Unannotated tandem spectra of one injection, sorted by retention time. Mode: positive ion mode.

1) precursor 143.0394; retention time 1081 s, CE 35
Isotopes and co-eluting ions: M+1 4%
mz,intensity
78.9974,3
97.0080,18
102.0134,8
120.0238,100
143.0396,77

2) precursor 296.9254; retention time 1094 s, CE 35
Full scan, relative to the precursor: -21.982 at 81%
mz,intensity
129.8827,8
223.0920,7
278.9154,100
296.9268,23

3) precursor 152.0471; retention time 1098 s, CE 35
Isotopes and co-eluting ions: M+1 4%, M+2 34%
mz,intensity
58.0658,12
59.0738,14
75.1559,5
123.6316,5
152.0471,100

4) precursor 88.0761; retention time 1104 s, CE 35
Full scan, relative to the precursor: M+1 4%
mz,intensity
70.0658,28
79.4189,1
88.0762,100

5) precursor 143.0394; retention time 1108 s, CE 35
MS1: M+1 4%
mz,intensity
97.0081,16
102.0134,10
120.0237,100
140.1096,3
143.0395,76

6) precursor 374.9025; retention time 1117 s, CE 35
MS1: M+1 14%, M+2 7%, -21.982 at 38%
mz,intensity
53.1233,45
71.4144,49
91.2368,74
119.4005,47
165.6089,47
338.8815,100
349.1910,49
351.6852,52

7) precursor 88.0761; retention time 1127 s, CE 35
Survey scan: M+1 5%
mz,intensity
70.0658,26
88.0762,100

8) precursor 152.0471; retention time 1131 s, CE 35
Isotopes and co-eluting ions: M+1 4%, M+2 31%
mz,intensity
58.0658,15
59.0737,16
152.0473,100

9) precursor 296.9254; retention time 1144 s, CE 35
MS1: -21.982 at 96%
mz,intensity
57.9876,7
61.0774,7
278.9153,100
296.9283,28

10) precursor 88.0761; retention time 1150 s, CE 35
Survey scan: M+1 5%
mz,intensity
53.9428,1
70.0658,23
88.0762,100

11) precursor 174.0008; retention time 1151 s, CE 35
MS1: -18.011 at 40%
mz,intensity
57.8950,28
62.9866,25
66.8976,23
174.0015,100

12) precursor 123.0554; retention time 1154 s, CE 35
mz,intensity
81.0706,38
123.0557,100

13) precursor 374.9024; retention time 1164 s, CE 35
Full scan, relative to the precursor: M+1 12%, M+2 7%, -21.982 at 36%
mz,intensity
51.4525,28
51.4655,34
72.6954,31
83.7339,33
85.5234,34
87.5195,34
91.2352,50
91.3405,30
93.8205,36
100.7660,38
109.8961,34
133.3993,34
160.5053,33
164.3020,33
182.3107,40
234.1074,50
338.8828,100

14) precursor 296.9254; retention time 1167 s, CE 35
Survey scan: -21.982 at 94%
mz,intensity
66.6819,6
81.4505,7
91.2295,8
91.2352,9
109.7576,8
120.5973,6
260.9060,9
278.9153,100
296.9266,28

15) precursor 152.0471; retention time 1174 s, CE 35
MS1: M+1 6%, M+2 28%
mz,intensity
58.0658,18
59.0736,16
125.9005,6
152.0472,100

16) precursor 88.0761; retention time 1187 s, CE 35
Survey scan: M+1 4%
mz,intensity
53.0459,1
70.0658,24
88.0762,100

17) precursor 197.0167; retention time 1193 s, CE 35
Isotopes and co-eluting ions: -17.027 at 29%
mz,intensity
55.8637,10
56.5974,9
86.4958,13
89.2913,10
99.3673,15
133.5943,12
174.0006,100
174.9848,88
197.0169,96

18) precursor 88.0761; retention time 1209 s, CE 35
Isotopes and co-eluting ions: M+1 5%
mz,intensity
70.0658,24
86.0819,1
88.0762,100

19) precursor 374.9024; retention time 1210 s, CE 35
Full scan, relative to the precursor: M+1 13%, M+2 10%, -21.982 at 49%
mz,intensity
54.9240,29
91.2353,46
141.5612,32
273.6640,37
302.3077,34
338.8824,100

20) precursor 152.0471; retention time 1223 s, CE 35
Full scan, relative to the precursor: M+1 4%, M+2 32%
mz,intensity
58.0659,14
59.0737,16
61.0677,6
152.0470,100

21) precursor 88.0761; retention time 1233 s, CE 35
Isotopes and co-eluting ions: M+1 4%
mz,intensity
65.0814,1
70.0658,26
88.0762,100

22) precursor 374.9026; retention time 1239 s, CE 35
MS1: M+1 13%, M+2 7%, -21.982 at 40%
mz,intensity
80.7437,74
85.5265,81
117.2863,68
287.9502,92
338.8833,100

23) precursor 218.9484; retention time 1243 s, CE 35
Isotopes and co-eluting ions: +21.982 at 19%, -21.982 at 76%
mz,intensity
107.0748,22
140.0365,24
198.0555,22
203.1443,24
218.9491,100

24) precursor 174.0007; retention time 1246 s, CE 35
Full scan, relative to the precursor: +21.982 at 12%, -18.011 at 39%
mz,intensity
50.5622,30
53.2846,25
60.7984,28
70.2655,30
93.6620,32
101.2623,28
116.1939,32
174.0013,100

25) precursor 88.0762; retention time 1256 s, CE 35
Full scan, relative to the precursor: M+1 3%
mz,intensity
56.0636,1
67.0318,1
70.0658,28
74.0175,2
88.0762,100

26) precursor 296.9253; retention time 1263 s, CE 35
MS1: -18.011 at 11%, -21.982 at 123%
mz,intensity
144.9328,8
273.7136,9
278.9157,100
296.9282,41

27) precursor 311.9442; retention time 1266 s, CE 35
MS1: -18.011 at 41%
mz,intensity
91.9833,24
293.9347,79
294.9191,48
311.9455,100

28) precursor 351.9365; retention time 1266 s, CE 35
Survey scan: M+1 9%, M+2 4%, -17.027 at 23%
mz,intensity
65.8061,48
81.6782,60
88.6932,77
91.2359,100
102.4337,65
113.0327,63
200.8316,57

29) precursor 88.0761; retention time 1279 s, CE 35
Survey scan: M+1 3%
mz,intensity
70.0658,24
88.0762,100

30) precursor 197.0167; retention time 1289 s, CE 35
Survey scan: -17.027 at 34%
mz,intensity
57.0877,8
174.0012,100
174.9848,80
197.0172,75

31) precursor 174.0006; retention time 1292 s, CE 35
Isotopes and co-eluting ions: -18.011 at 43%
mz,intensity
70.9419,23
83.0805,22
128.9517,26
174.0012,100

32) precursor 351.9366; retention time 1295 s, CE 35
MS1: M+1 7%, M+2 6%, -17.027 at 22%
mz,intensity
51.3705,52
52.3955,51
70.8780,58
77.2040,60
91.2371,100
91.9275,63
107.1548,57
108.2705,54
149.7743,62
346.3204,71

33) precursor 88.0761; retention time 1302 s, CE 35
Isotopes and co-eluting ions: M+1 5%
mz,intensity
67.9512,1
70.0658,24
88.0762,100

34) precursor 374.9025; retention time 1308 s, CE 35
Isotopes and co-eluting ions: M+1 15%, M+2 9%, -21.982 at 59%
mz,intensity
71.7071,60
72.3391,62
91.2381,84
136.6348,67
212.5615,73
264.2986,79
338.8818,100

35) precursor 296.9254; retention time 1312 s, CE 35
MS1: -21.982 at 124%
mz,intensity
156.9970,7
260.9063,10
278.9159,100
296.9267,21

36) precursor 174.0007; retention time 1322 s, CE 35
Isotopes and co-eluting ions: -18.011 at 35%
mz,intensity
58.6108,26
88.0001,28
123.0890,29
174.0017,100

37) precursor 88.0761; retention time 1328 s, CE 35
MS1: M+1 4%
mz,intensity
60.0671,1
70.0658,28
88.0762,100

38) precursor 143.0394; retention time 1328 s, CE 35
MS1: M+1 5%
mz,intensity
62.0855,2
97.0080,15
102.0132,7
120.0237,100
143.0395,84

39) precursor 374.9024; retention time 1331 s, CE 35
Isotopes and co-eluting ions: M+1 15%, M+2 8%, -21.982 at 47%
mz,intensity
51.5881,45
53.6543,43
57.0235,39
57.2467,45
57.4108,43
59.6718,51
64.2950,54
94.4417,52
103.3005,52
112.7097,47
312.9721,61
338.8815,100

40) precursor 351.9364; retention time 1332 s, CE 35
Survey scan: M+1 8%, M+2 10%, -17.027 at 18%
mz,intensity
51.9100,82
68.0758,89
77.0658,95
309.0710,100

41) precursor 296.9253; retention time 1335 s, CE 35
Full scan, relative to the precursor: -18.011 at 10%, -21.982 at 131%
mz,intensity
59.6842,6
91.2352,12
150.2421,7
208.2177,8
278.9157,100
296.9268,27

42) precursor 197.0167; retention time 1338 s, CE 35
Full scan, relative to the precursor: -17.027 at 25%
mz,intensity
135.1723,10
174.0011,83
174.9849,100
192.0116,17
197.0165,90

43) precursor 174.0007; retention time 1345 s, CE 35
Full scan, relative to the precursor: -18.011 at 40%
mz,intensity
54.3358,20
66.4925,24
66.5618,23
87.2762,22
96.0512,21
101.8855,24
120.1669,29
174.0011,100

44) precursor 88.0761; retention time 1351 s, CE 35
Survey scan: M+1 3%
mz,intensity
51.9912,1
70.0658,22
88.0762,100

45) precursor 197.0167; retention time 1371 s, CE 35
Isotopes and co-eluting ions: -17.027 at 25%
mz,intensity
61.9884,12
134.1666,13
174.0006,95
174.9848,100
197.0172,100

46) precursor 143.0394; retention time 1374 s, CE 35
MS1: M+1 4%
mz,intensity
69.9491,3
97.0082,9
102.0132,7
120.0238,100
143.0397,91

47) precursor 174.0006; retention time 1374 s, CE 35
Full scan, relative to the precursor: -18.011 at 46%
mz,intensity
66.7276,21
69.6388,18
70.9584,19
74.6288,23
78.3021,20
86.6023,23
91.2365,26
159.5495,23
174.0015,100

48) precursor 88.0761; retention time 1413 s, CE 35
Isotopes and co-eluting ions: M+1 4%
mz,intensity
61.8995,1
64.9197,1
70.0658,23
88.0762,100

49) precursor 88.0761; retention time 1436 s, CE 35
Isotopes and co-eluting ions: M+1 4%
mz,intensity
70.0658,26
81.2069,2
88.0762,100

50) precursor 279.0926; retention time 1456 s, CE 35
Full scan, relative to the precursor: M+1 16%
mz,intensity
149.0236,16
188.0961,3
219.0568,36
252.7597,3
279.0930,100

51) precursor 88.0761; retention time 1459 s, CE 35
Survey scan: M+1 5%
mz,intensity
60.3116,1
64.3131,1
70.0658,25
88.0762,100

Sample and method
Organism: Mus musculus
Acquired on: Thermo Q Exactive Orbitrap
Study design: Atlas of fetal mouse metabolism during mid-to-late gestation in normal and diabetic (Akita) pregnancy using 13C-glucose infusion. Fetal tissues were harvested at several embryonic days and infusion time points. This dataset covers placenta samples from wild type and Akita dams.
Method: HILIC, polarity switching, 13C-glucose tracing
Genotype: wild type
Material: placenta
Run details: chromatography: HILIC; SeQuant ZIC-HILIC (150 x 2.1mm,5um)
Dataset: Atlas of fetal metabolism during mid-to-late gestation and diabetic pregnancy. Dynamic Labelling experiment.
